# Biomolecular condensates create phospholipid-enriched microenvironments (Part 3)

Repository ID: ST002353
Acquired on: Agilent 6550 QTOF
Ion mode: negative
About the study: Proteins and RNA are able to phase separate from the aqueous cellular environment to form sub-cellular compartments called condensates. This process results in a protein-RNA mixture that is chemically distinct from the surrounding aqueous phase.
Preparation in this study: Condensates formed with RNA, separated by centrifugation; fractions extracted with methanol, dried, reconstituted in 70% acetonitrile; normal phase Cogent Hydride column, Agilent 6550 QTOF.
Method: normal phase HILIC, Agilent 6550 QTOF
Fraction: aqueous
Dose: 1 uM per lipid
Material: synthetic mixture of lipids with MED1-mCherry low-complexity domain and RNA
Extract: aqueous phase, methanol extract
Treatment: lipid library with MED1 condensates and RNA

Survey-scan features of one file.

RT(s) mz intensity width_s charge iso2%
1133 61.018 1.9e4 169 - -
1136 349.063 3.1e4 193 - -
1137 90.986 1.6e4 63 - -
1137 194.090 6.7e3 44 - -
1138 240.132 9.6e3 59 - -
1138 156.947 5.7e3 6 - -
1142 225.143 1.3e4 163 - -
1142 326.995 5.8e3 9 - -
1142 280.961 5.1e3 28 - -
1144 199.170 1.3e4 83 - -
1144 256.236 6.8e3 41 - -
1144 182.979 5.6e3 7 - -
1145 241.217 1.2e4 66 - -
1145 277.145 6.0e3 7 - -
1148 405.186 7.6e3 33 - -
1148 250.149 5.8e3 36 - -
1149 211.134 1.8e4 173 - -
1151 109.997 1.3e4 58 - -
1151 254.910 5.2e3 21 - -
1152 96.977 2.4e4 66 - -
1152 267.085 1.3e4 158 - -
1152 137.027 7.7e3 41 - -
1152 143.108 7.3e3 45 - -
1154 194.989 1.3e4 161 - -
1154 1035.994 4.9e3 18 - -
1154 234.978 4.5e3 20 - -
1155 110.994 1.3e4 57 - -
1155 396.930 1.2e4 78 - -
1155 294.981 6.4e3 22 - -
1155 327.946 5.7e3 13 - -
1155 391.908 5.4e3 11 - -
1155 213.113 4.9e3 10 - -
1156 234.158 3.0e4 235 - -
1156 313.931 2.1e4 18 - -
1156 195.066 9.8e3 66 - -
1156 415.109 6.9e3 17 - -
1156 295.185 5.6e3 9 - -
1156 341.096 4.8e3 6 - -
1156 267.122 4.7e3 14 - -
1157 157.123 9.8e3 59 - -
